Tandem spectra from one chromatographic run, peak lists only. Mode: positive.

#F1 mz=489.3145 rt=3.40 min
Ion m/z | RA
87.0417 | 15
89.0588 | 100
103.0366 | 17
133.0842 | 95
144.0757 | 12
166.0892 | 23
177.1112 | 79
188.1003 | 15
210.1126 | 22
221.1339 | 22
232.1271 | 35
254.1425 | 23
265.1660 | 18
480.7982 | 20
481.2976 | 15
483.2784 | 48
483.7812 | 26
487.2552 | 12

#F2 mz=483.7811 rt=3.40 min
Ion m/z | RA
80.0533 | 9
89.0584 | 85
90.0624 | 9
102.0664 | 11
117.0904 | 6
133.0849 | 100
144.0762 | 22
166.0891 | 28
177.1108 | 49
188.1033 | 24
199.1263 | 9
210.1162 | 13
221.1379 | 22
254.1353 | 6
265.1648 | 8
309.1891 | 8
481.2572 | 6
482.2794 | 10

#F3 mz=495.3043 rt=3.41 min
Ion m/z | RA
80.0541 | 17
89.0586 | 100
90.0605 | 5
102.0668 | 12
103.0357 | 5
124.0804 | 15
131.0690 | 11
133.0851 | 97
146.0934 | 9
155.0981 | 24
164.1046 | 9
177.1107 | 66
178.1152 | 5
199.1236 | 24
221.1360 | 28
222.1416 | 5
243.1471 | 9
265.1622 | 12

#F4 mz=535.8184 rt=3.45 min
Ion m/z | RA
89.0593 | 65
133.0845 | 100
144.0765 | 14
166.0882 | 21
177.1104 | 60
188.0986 | 18
210.1145 | 23
221.1358 | 28
232.1291 | 22
254.1405 | 25
276.1565 | 12
516.3133 | 9
524.8242 | 17
525.3306 | 17
527.3068 | 72
527.8062 | 44
533.3406 | 16
535.8132 | 41

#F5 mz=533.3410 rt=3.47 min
Ion m/z | RA
89.0585 | 100
133.0851 | 100
144.0736 | 17
166.0883 | 15
177.1109 | 54
188.1008 | 30
210.1150 | 21
221.1376 | 22
232.1299 | 24
254.1425 | 21
276.1540 | 16
516.3168 | 21
524.8367 | 45
525.3325 | 28
527.3069 | 68
527.8113 | 29
531.2904 | 15
533.3406 | 29

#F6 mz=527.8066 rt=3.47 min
Ion m/z | RA
89.0588 | 100
102.0642 | 6
107.0683 | 6
131.0663 | 6
133.0843 | 88
134.0906 | 7
144.0757 | 23
166.0878 | 27
177.1103 | 46
188.1015 | 24
199.1257 | 8
210.1147 | 15
221.1385 | 25
232.1310 | 17
243.1518 | 12
265.1654 | 8
309.1924 | 6
516.3196 | 9

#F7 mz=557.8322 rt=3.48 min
Ion m/z | RA
89.0586 | 100
133.0840 | 95
144.0769 | 31
177.1105 | 51
178.1146 | 14
188.1021 | 20
210.1157 | 28
221.1388 | 24
232.1317 | 15
254.1417 | 16
276.1568 | 22
546.8416 | 31
547.3443 | 29
547.8442 | 15
549.3193 | 75
549.8220 | 21
550.3250 | 17
557.8320 | 57

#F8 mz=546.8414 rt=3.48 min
Ion m/z | RA
89.0588 | 100
133.0842 | 100
134.0909 | 9
144.0761 | 14
155.0998 | 9
166.0887 | 17
177.1119 | 66
188.1004 | 16
199.1228 | 23
210.1143 | 16
221.1374 | 26
232.1291 | 13
243.1535 | 13
254.1414 | 11
265.1622 | 13
538.3333 | 7
538.8295 | 8
545.2858 | 64

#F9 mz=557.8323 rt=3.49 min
Ion m/z | RA
89.0584 | 93
133.0840 | 100
144.0725 | 19
177.1095 | 66
188.1015 | 19
210.1153 | 18
221.1374 | 31
232.1262 | 19
254.1422 | 28
265.1639 | 19
276.1528 | 14
538.3230 | 14
546.8420 | 20
549.3174 | 73
549.8196 | 48
555.3579 | 16
555.8613 | 20
557.8279 | 90

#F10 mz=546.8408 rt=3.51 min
Ion m/z | RA
89.0583 | 55
102.0667 | 12
124.0787 | 7
131.0675 | 8
133.0846 | 100
134.0890 | 7
144.0766 | 12
155.0957 | 8
166.0903 | 11
177.1111 | 33
199.1257 | 8
221.1383 | 31
232.1265 | 7
243.1497 | 7
254.1384 | 7
265.1638 | 10
309.1907 | 8
545.2878 | 13

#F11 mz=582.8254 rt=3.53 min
Ion m/z | RA
89.0581 | 35
133.0844 | 32
144.0769 | 11
166.0886 | 19
177.1098 | 26
188.1034 | 10
210.1139 | 13
221.1386 | 7
232.1272 | 9
276.1562 | 12
571.3335 | 34
571.8301 | 15
572.3366 | 9
579.3174 | 7
579.8448 | 38
580.3412 | 31
580.8445 | 9
582.8275 | 100

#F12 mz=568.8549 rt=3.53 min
Ion m/z | RA
87.0422 | 11
89.0585 | 86
124.0806 | 8
133.0844 | 100
134.0885 | 8
166.0885 | 21
177.1110 | 70
188.1013 | 20
199.1242 | 18
210.1147 | 19
221.1376 | 41
232.1281 | 18
243.1501 | 17
254.1409 | 13
265.1665 | 11
397.2469 | 7
567.3036 | 27
568.8558 | 14

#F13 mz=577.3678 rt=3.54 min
Ion m/z | RA
89.0585 | 90
117.0872 | 13
124.0802 | 11
133.0842 | 100
155.1003 | 9
177.1097 | 57
188.1028 | 13
221.1388 | 19
232.1274 | 19
254.1405 | 15
265.1678 | 11
276.1537 | 17
568.8584 | 42
569.3560 | 33
569.8566 | 12
571.3337 | 44
571.8331 | 33
577.3680 | 35

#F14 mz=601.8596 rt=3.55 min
Ion m/z | RA
89.0590 | 69
133.0848 | 100
166.0897 | 18
177.1106 | 52
188.1004 | 13
210.1181 | 12
221.1353 | 18
254.1430 | 19
276.1529 | 10
298.1678 | 12
582.3540 | 16
590.8658 | 41
591.3697 | 22
593.3479 | 41
593.8458 | 25
599.3862 | 15
599.8848 | 23
601.8566 | 88

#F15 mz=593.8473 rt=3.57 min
Ion m/z | RA
89.0589 | 82
90.0620 | 8
102.0674 | 7
124.0815 | 9
133.0846 | 100
144.0774 | 17
155.1006 | 8
166.0877 | 27
177.1102 | 39
188.1043 | 19
210.1140 | 11
221.1376 | 21
232.1291 | 14
243.1499 | 7
254.1398 | 8
265.1653 | 13
276.1558 | 8
582.8527 | 7

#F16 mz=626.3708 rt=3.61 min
Ion m/z | RA
89.0583 | 40
124.0781 | 6
133.0853 | 37
144.0758 | 7
155.0968 | 8
177.1100 | 30
199.1251 | 10
221.1368 | 18
243.1514 | 12
254.1393 | 6
265.1670 | 7
541.0092 | 7
615.3640 | 15
615.8579 | 8
623.0324 | 100
623.8716 | 25
624.0336 | 24
624.3728 | 11

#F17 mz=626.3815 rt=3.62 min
Ion m/z | RA
87.0421 | 9
89.0585 | 48
124.0801 | 6
133.0843 | 50
146.0926 | 6
155.0997 | 10
175.0983 | 5
177.1108 | 36
199.1237 | 11
221.1367 | 18
243.1515 | 9
265.1622 | 7
541.0079 | 9
615.8650 | 6
623.0312 | 100
623.8696 | 12
624.0293 | 21
624.3748 | 9

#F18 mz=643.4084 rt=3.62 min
Ion m/z | RA
87.0422 | 14
89.0587 | 97
133.0840 | 100
144.0779 | 19
155.0982 | 15
166.0885 | 17
177.1115 | 59
221.1374 | 11
295.6966 | 12
298.1655 | 13
317.7093 | 12
626.3832 | 12
634.8972 | 57
635.3986 | 22
635.8925 | 15
637.3764 | 62
637.8757 | 26
643.4099 | 96

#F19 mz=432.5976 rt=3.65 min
Ion m/z | RA
80.0532 | 8
87.0417 | 6
89.0586 | 76
93.9092 | 5
102.0653 | 25
124.0796 | 26
131.0731 | 6
133.0846 | 100
144.0757 | 9
146.0912 | 27
155.0953 | 24
166.0912 | 6
168.1074 | 10
177.1113 | 43
199.1207 | 11
221.1360 | 7
243.1543 | 7
265.1725 | 6

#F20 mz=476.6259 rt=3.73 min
Ion m/z | RA
80.0538 | 11
87.0407 | 6
89.0586 | 76
90.0611 | 8
102.0660 | 29
113.0579 | 5
117.0917 | 5
124.0796 | 36
133.0845 | 100
146.0927 | 21
155.0978 | 27
175.0955 | 6
177.1111 | 50
178.1191 | 8
188.1031 | 7
199.1247 | 21
221.1361 | 13
265.1629 | 6

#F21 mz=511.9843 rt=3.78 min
Ion m/z | RA
80.0529 | 17
87.0421 | 13
89.0585 | 100
124.0799 | 30
131.0706 | 16
133.0838 | 87
146.0927 | 24
155.0982 | 30
168.1026 | 13
177.1106 | 61
188.1018 | 47
199.1241 | 22
210.1162 | 20
215.1265 | 44
221.1372 | 33
243.1511 | 31
309.1915 | 15
479.2891 | 17

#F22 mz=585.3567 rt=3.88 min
Ion m/z | RA
80.0547 | 12
89.0578 | 60
102.0709 | 11
131.0674 | 13
133.0848 | 100
146.0953 | 23
166.0893 | 23
177.1104 | 58
188.1042 | 19
199.1228 | 20
210.1160 | 18
215.1260 | 42
221.1382 | 30
232.1298 | 13
243.1521 | 11
265.1638 | 13
582.3503 | 11
585.3484 | 13

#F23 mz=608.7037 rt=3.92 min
Ion m/z | RA
87.0422 | 28
89.0599 | 100
90.0613 | 14
102.0671 | 39
124.0801 | 63
131.0706 | 24
133.0832 | 58
146.0936 | 29
177.1096 | 72
180.1004 | 54
190.1227 | 15
199.1271 | 22
212.1313 | 20
221.1369 | 56
243.1507 | 30
265.1670 | 21
303.1728 | 37
319.1605 | 16

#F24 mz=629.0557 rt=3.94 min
Ion m/z | RA
89.0577 | 60
102.0670 | 22
133.0844 | 100
134.0841 | 12
144.0751 | 10
155.0992 | 13
166.0873 | 15
168.1094 | 16
177.1100 | 24
178.1142 | 12
199.1226 | 14
215.1342 | 15
221.1383 | 39
265.1645 | 17
298.1698 | 11
437.2304 | 10
624.3451 | 10
626.0670 | 15

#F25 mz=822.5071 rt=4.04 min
Ion m/z | RA
133.0843 | 18
171.1017 | 16
177.1157 | 17
215.1246 | 77
259.1510 | 24
297.1863 | 15
345.1540 | 13
371.7025 | 13
381.2067 | 13
391.2385 | 21
473.2377 | 16
479.2863 | 16
483.6862 | 16
502.3112 | 13
805.4476 | 16
806.4857 | 16
819.4684 | 17
822.5076 | 100

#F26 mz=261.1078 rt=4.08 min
Ion m/z | RA
103.9532 | 6
157.1029 | 5
185.1152 | 4
200.2005 | 7
202.1344 | 6
214.2202 | 5
218.9854 | 4
243.1640 | 4
256.8475 | 4
261.1112 | 100

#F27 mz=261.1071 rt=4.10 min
Ion m/z | RA
84.0839 | 10
85.0632 | 3
128.9885 | 5
135.1165 | 5
149.0199 | 4
159.0816 | 5
175.0627 | 6
181.1103 | 5
186.1324 | 4
200.2052 | 5
209.0409 | 3
218.0972 | 5
222.1112 | 5
238.8630 | 4
239.1024 | 5
243.1567 | 4
245.1532 | 3
261.1065 | 100

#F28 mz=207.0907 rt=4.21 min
Ion m/z | RA
123.0781 | 3
148.0691 | 3
152.0608 | 4
153.0668 | 9
154.0750 | 3
163.0515 | 10
164.0628 | 5
165.0601 | 3
167.0716 | 8
178.0582 | 7
178.0895 | 3
179.0688 | 6
180.0775 | 19
190.0671 | 4
191.0718 | 4
196.0704 | 4
205.0725 | 14
207.0883 | 100

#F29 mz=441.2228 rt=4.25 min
Ion m/z | RA
89.0552 | 7
119.0836 | 8
137.0667 | 6
143.1022 | 8
145.1018 | 6
173.1352 | 5
201.1295 | 7
218.9813 | 5
294.2740 | 6
322.2137 | 6
379.1743 | 14
420.3028 | 6
423.2623 | 6
438.2363 | 10
438.3011 | 100
439.1874 | 43
439.3013 | 69
441.2168 | 11

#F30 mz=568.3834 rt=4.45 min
Ion m/z | RA
95.0839 | 13
121.0652 | 16
135.1116 | 18
168.1119 | 14
176.0713 | 12
180.1230 | 28
181.1254 | 24
225.1470 | 11
243.1418 | 12
358.6851 | 12
417.2844 | 11
481.2598 | 11
516.3043 | 11
524.4106 | 11
551.3588 | 12
566.3309 | 15
566.3826 | 18
568.3886 | 100

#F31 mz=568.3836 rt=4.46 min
Ion m/z | RA
89.0571 | 8
124.0750 | 7
134.0909 | 7
135.0654 | 16
175.0718 | 9
180.1216 | 9
181.1244 | 9
188.1057 | 8
361.0576 | 7
434.9077 | 9
444.1599 | 7
505.2526 | 8
506.3175 | 12
523.3292 | 9
523.3577 | 9
526.3272 | 7
565.3456 | 8
568.3861 | 100

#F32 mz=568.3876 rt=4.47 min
Ion m/z | RA
81.0308 | 5
85.0405 | 4
87.0526 | 5
89.0609 | 6
133.0835 | 5
133.0999 | 5
135.0690 | 6
179.1124 | 4
180.1199 | 8
195.1141 | 5
225.1457 | 4
313.1370 | 5
443.2141 | 5
451.1166 | 5
464.2712 | 4
523.3199 | 10
548.3190 | 4
568.3870 | 100

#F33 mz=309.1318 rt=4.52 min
Ion m/z | RA
85.0632 | 7
95.0757 | 9
98.9730 | 9
107.9661 | 5
123.0801 | 8
153.1281 | 5
153.9815 | 6
189.0419 | 5
195.1326 | 8
226.1216 | 7
247.1311 | 7
249.1051 | 6
249.1412 | 9
250.1097 | 9
250.1393 | 6
263.1897 | 7
307.1636 | 13
309.1317 | 100

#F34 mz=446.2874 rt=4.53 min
Ion m/z | RA
80.0521 | 11
133.0638 | 13
161.1310 | 14
180.1067 | 10
213.1646 | 20
215.1803 | 20
216.1563 | 10
234.2373 | 10
281.1785 | 10
309.2607 | 28
326.2550 | 13
335.2405 | 25
353.2479 | 20
369.2353 | 12
372.2593 | 11
411.1837 | 11
426.1481 | 16
446.2910 | 100

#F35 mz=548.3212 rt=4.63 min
Ion m/z | RA
112.0850 | 11
185.1322 | 14
207.1081 | 11
231.1829 | 11
251.9285 | 15
258.1454 | 12
273.1978 | 11
370.2690 | 24
382.7131 | 14
388.2851 | 100
389.2830 | 43
468.3145 | 12
494.3904 | 12
512.3126 | 25
524.1030 | 14
530.3120 | 15
546.3140 | 14
548.3210 | 80

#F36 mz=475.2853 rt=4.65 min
Ion m/z | RA
102.0588 | 5
123.0823 | 5
161.1366 | 5
174.1391 | 5
175.1154 | 5
231.0959 | 5
251.1870 | 5
313.1756 | 5
334.2331 | 7
335.1812 | 5
345.0858 | 8
429.2845 | 12
454.3222 | 10
456.3104 | 6
472.3414 | 80
473.2895 | 7
473.3381 | 42
475.2887 | 100

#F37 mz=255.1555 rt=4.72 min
Ion m/z | RA
89.0526 | 5
115.0521 | 5
133.0835 | 7
136.9791 | 9
142.0969 | 6
145.0520 | 7
151.1086 | 6
154.0982 | 9
164.1494 | 7
180.0912 | 7
213.1277 | 8
219.2017 | 6
228.0749 | 9
231.1247 | 12
239.1493 | 9
240.1149 | 8
249.1394 | 8
255.1577 | 100

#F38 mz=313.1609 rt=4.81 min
Ion m/z | RA
95.0333 | 14
97.0981 | 8
105.0704 | 8
119.0818 | 8
121.0626 | 10
123.1199 | 11
141.0887 | 8
154.9205 | 8
176.0619 | 10
184.0979 | 8
192.1117 | 8
193.1638 | 10
225.1593 | 8
255.1295 | 8
262.8897 | 8
305.1018 | 8
311.1757 | 13
313.1597 | 100

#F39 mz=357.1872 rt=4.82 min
Ion m/z | RA
88.0572 | 11
119.0795 | 10
149.1303 | 7
169.0854 | 7
182.0050 | 7
185.0879 | 8
191.0311 | 8
205.0752 | 8
211.1488 | 9
237.1103 | 7
292.2207 | 7
309.2177 | 8
311.1614 | 8
313.1653 | 9
337.2756 | 9
340.2775 | 7
355.1804 | 11
357.1862 | 100

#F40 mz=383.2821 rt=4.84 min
Ion m/z | RA
171.1363 | 100
172.1398 | 10
365.2538 | 11

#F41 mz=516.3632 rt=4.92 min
Ion m/z | RA
89.0588 | 5
133.0847 | 5
171.1368 | 100
172.1398 | 13
497.3319 | 18
498.3366 | 4
514.3583 | 21

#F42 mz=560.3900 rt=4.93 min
Ion m/z | RA
89.0588 | 5
133.0851 | 5
171.1368 | 100
172.1399 | 12
541.3581 | 17
542.3600 | 4
558.3842 | 35

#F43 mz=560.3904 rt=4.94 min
Ion m/z | RA
89.0588 | 4
133.0840 | 4
171.1367 | 100
172.1399 | 11
541.3576 | 24
542.3603 | 6
558.3844 | 49
560.3889 | 4

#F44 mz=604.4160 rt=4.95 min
Ion m/z | RA
89.0589 | 5
133.0845 | 8
171.1368 | 100
172.1395 | 10
585.3832 | 16
586.3851 | 5
602.4109 | 43

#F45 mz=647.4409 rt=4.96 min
Ion m/z | RA
89.0589 | 6
133.0838 | 7
171.1369 | 100
172.1399 | 10
177.1113 | 3
629.4112 | 17
630.4161 | 7
647.4409 | 24

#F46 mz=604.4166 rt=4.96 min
Ion m/z | RA
89.0590 | 5
133.0842 | 8
171.1368 | 100
172.1402 | 9
177.1110 | 3
585.3842 | 16
586.3882 | 4
602.4115 | 47
604.4141 | 5

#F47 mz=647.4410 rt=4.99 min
Ion m/z | RA
89.0583 | 7
133.0840 | 6
171.1365 | 100
172.1405 | 7
629.4096 | 10
630.4154 | 3
647.4404 | 17

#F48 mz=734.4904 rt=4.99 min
Ion m/z | RA
89.0581 | 6
133.0844 | 8
171.1364 | 100
172.1409 | 10
717.4641 | 5
718.4663 | 3
734.4915 | 56

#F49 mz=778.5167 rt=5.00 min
Ion m/z | RA
89.0583 | 7
133.0843 | 7
171.1364 | 100
172.1417 | 14
177.1111 | 5
761.4963 | 4
778.5168 | 54

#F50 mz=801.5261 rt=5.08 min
Ion m/z | RA
309.2556 | 7
310.2596 | 4
355.2607 | 8
373.2729 | 13
374.2727 | 5
391.2837 | 24
392.2855 | 8
407.2986 | 4
408.3085 | 10
409.3103 | 3
411.2498 | 100
412.2536 | 26
413.2650 | 95
414.2682 | 19
415.2753 | 3
801.5297 | 8

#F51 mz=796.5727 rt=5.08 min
Ion m/z | RA
309.2574 | 7
325.2515 | 16
353.2452 | 7
355.2610 | 10
371.2570 | 40
372.2607 | 10
373.2731 | 18
374.2745 | 5
389.2687 | 24
390.2693 | 7
391.2845 | 24
392.2865 | 5
406.2940 | 40
407.2964 | 9
408.3078 | 11
411.2502 | 100
412.2533 | 16
413.2653 | 22

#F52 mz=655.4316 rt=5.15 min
Ion m/z | RA
98.9817 | 16
147.1146 | 12
161.1338 | 7
171.1151 | 8
213.1597 | 6
267.1699 | 5
307.2382 | 8
325.2496 | 42
326.2519 | 13
353.2466 | 22
371.2572 | 100
372.2619 | 34
389.2654 | 46
390.2714 | 16
533.2252 | 5
653.2800 | 11
653.3751 | 5
655.4281 | 13

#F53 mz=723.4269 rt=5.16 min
Ion m/z | RA
411.2491 | 100
412.2527 | 18
413.2638 | 11

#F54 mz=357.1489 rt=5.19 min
Ion m/z | RA
95.0467 | 7
105.0704 | 13
123.0845 | 10
136.1139 | 7
137.9639 | 6
143.0949 | 5
145.1095 | 7
147.1081 | 7
159.1169 | 6
185.0223 | 7
215.1834 | 9
225.1447 | 6
271.1607 | 6
314.1777 | 5
332.1967 | 5
355.1099 | 6
355.2638 | 48
357.1468 | 100

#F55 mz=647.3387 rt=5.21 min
Ion m/z | RA
118.0831 | 22
124.0807 | 16
143.0332 | 19
188.1023 | 16
225.0075 | 35
269.1835 | 15
331.1845 | 15
335.1638 | 100
336.1667 | 25
337.1615 | 15
353.1724 | 18
355.1934 | 19
437.2801 | 16
603.2842 | 23
644.0045 | 19
645.0179 | 17
645.3687 | 15
645.4247 | 31

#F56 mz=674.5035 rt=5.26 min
Ion m/z | RA
117.0902 | 30
131.0926 | 10
133.0860 | 14
175.1454 | 9
186.9678 | 10
197.1546 | 20
203.1879 | 9
304.1743 | 10
330.2150 | 18
357.1458 | 32
365.2390 | 10
375.2181 | 11
435.2691 | 9
519.1594 | 10
526.2358 | 12
657.4840 | 16
672.3882 | 11
674.5096 | 100

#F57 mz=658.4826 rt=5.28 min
Ion m/z | RA
81.0748 | 12
89.0587 | 16
115.0733 | 11
117.0902 | 79
118.0927 | 12
175.1324 | 100
176.1322 | 12
233.1756 | 35
291.2115 | 23
329.8380 | 9
347.1664 | 10
349.1871 | 9
349.2704 | 18
483.3524 | 10
596.3112 | 9
623.4262 | 11
655.3218 | 25
655.3789 | 11

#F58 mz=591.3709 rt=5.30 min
Ion m/z | RA
124.9936 | 6
132.9601 | 5
135.1171 | 6
167.1030 | 5
235.0479 | 5
235.8194 | 5
257.1891 | 7
274.1757 | 6
275.1947 | 8
321.2030 | 5
333.2086 | 5
339.2526 | 8
473.3268 | 6
517.2780 | 7
545.3672 | 12
571.3459 | 7
589.3558 | 21
591.3757 | 100

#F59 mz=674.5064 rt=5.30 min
Ion m/z | RA
117.0916 | 84
176.1267 | 48
177.1143 | 67
197.1515 | 70
232.1285 | 62
315.1924 | 77
317.0587 | 41
358.1458 | 53
359.1404 | 68
359.2361 | 40
451.2304 | 51
483.0990 | 43
554.3418 | 44
657.4894 | 43
658.4748 | 41
672.3226 | 57
672.4319 | 48
674.5159 | 100

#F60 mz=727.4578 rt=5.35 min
Ion m/z | RA
357.2793 | 6
358.2760 | 5
359.2867 | 3
413.2627 | 24
414.2656 | 5
415.2796 | 100
416.2856 | 32
433.2961 | 9
434.2932 | 5
725.3294 | 5
727.4555 | 4

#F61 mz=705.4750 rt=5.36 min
Ion m/z | RA
149.1316 | 3
215.1775 | 5
221.1526 | 3
247.1677 | 4
275.2013 | 3
337.2530 | 8
339.2667 | 8
355.2606 | 25
356.2647 | 5
357.2779 | 100
358.2805 | 24
359.2798 | 3
373.2752 | 21
374.2759 | 7
375.2899 | 8

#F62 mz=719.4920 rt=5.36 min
Ion m/z | RA
147.1159 | 4
161.1315 | 5
171.1374 | 5
195.1383 | 3
215.1773 | 6
229.1937 | 3
243.2079 | 3
247.1672 | 5
337.2520 | 6
339.2655 | 5
355.2652 | 23
356.2651 | 9
357.2780 | 100
358.2818 | 28
373.2736 | 19
374.2780 | 6
375.2906 | 7
410.3275 | 7

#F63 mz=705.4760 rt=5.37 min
Ion m/z | RA
135.1170 | 3
147.1141 | 4
161.1304 | 4
215.1797 | 3
247.1669 | 4
261.1846 | 3
275.1984 | 3
337.2512 | 12
339.2659 | 7
355.2628 | 30
356.2650 | 8
357.2783 | 100
358.2815 | 25
373.2730 | 27
374.2762 | 6
375.2857 | 5

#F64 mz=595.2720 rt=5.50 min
Ion m/z | RA
113.0929 | 7
134.0904 | 6
159.1202 | 10
189.0415 | 7
255.1707 | 9
345.0430 | 6
355.1814 | 7
393.2360 | 8
415.2805 | 6
419.2440 | 7
475.2296 | 14
477.2887 | 7
506.3102 | 7
512.4127 | 9
535.2561 | 17
545.0209 | 7
592.3415 | 10
595.2737 | 100

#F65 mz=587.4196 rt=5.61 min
Ion m/z | RA
133.0845 | 5
199.1682 | 100
200.1710 | 12
569.3890 | 19
570.3906 | 6
587.4185 | 19

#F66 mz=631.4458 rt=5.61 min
Ion m/z | RA
89.0584 | 5
133.0848 | 7
199.1683 | 100
200.1716 | 11
613.4191 | 8
614.4175 | 4
631.4461 | 13

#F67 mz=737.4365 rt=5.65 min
Ion m/z | RA
133.0876 | 4
143.0657 | 5
157.1059 | 4
171.1355 | 5
199.1665 | 9
231.0831 | 5
356.8856 | 4
371.1641 | 8
372.1879 | 4
430.7585 | 4
535.2704 | 4
679.4208 | 7
733.4760 | 4
734.4151 | 4
734.4731 | 11
735.4154 | 5
735.4848 | 9
737.4307 | 100

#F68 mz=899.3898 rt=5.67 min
Ion m/z | RA
129.0676 | 9
134.0872 | 9
145.0961 | 9
172.1191 | 8
278.1980 | 12
337.2129 | 13
397.2387 | 10
540.2739 | 8
599.2848 | 11
659.2919 | 10
719.3215 | 8
837.3792 | 21
838.3873 | 13
839.3768 | 31
840.3751 | 8
841.3622 | 9
897.4108 | 46
899.3980 | 100

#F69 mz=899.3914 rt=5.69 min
Ion m/z | RA
131.0820 | 8
133.0838 | 9
168.0894 | 7
169.0990 | 8
181.0957 | 8
183.1124 | 14
277.1928 | 10
337.2143 | 15
337.2495 | 7
398.2408 | 7
537.2798 | 13
719.3449 | 8
837.3868 | 12
839.3768 | 23
840.3646 | 18
895.4219 | 8
897.4034 | 36
899.3931 | 100

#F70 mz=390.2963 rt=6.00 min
Ion m/z | RA
116.0590 | 6
122.1007 | 12
151.1465 | 7
161.1308 | 9
175.1463 | 6
195.1400 | 9
199.1478 | 7
200.1609 | 6
215.1778 | 9
241.1836 | 8
283.2467 | 6
295.0331 | 6
310.2496 | 9
316.2194 | 7
354.2729 | 8
357.2819 | 6
372.2885 | 7
390.3010 | 100

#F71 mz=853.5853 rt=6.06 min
Ion m/z | RA
83.0487 | 3
117.0883 | 3
133.0999 | 2
163.0965 | 2
175.0969 | 2
351.2288 | 2
396.2904 | 2
613.3314 | 2
733.3790 | 2
793.3972 | 2
795.3942 | 2
849.5635 | 4
849.6339 | 3
850.5726 | 3
850.6292 | 3
851.4253 | 3
851.5537 | 2
853.5887 | 100

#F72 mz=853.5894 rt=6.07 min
Ion m/z | RA
89.0587 | 4
133.0859 | 2
144.0767 | 2
178.1167 | 4
219.1355 | 2
291.2380 | 2
451.2347 | 2
610.3681 | 2
613.3260 | 3
677.4174 | 2
733.8546 | 2
794.4089 | 2
849.4653 | 2
849.5519 | 4
849.6218 | 3
851.4454 | 2
851.5580 | 3
853.5898 | 100

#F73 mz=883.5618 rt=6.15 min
Ion m/z | RA
89.0586 | 3
133.0849 | 3
177.1111 | 1
221.1373 | 1
227.1995 | 8
228.2022 | 5
265.1631 | 1
683.3824 | 1
879.5601 | 4
879.6085 | 7
880.0563 | 3
880.5597 | 2
880.6133 | 4
881.0624 | 1
881.4147 | 2
881.5314 | 11
882.0319 | 11
883.5623 | 100

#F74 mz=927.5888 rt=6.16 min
Ion m/z | RA
89.0594 | 2
133.0847 | 4
177.1098 | 1
227.1986 | 13
228.2010 | 8
247.2043 | 1
271.2285 | 1
291.2313 | 1
727.4158 | 1
906.6088 | 1
923.0691 | 1
923.6341 | 6
924.6377 | 5
925.4473 | 1
925.5610 | 4
925.6409 | 1
926.0614 | 6
927.5879 | 100

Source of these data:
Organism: Homo sapiens
MS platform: maXis impact HD
Study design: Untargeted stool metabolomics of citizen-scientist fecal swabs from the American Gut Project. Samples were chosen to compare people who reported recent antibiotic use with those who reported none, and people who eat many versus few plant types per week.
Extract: 90% ethanol-water
Material: stool (fecal swab)
Method: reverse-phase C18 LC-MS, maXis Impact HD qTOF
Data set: American Gut Phase 1 - Metabolomics
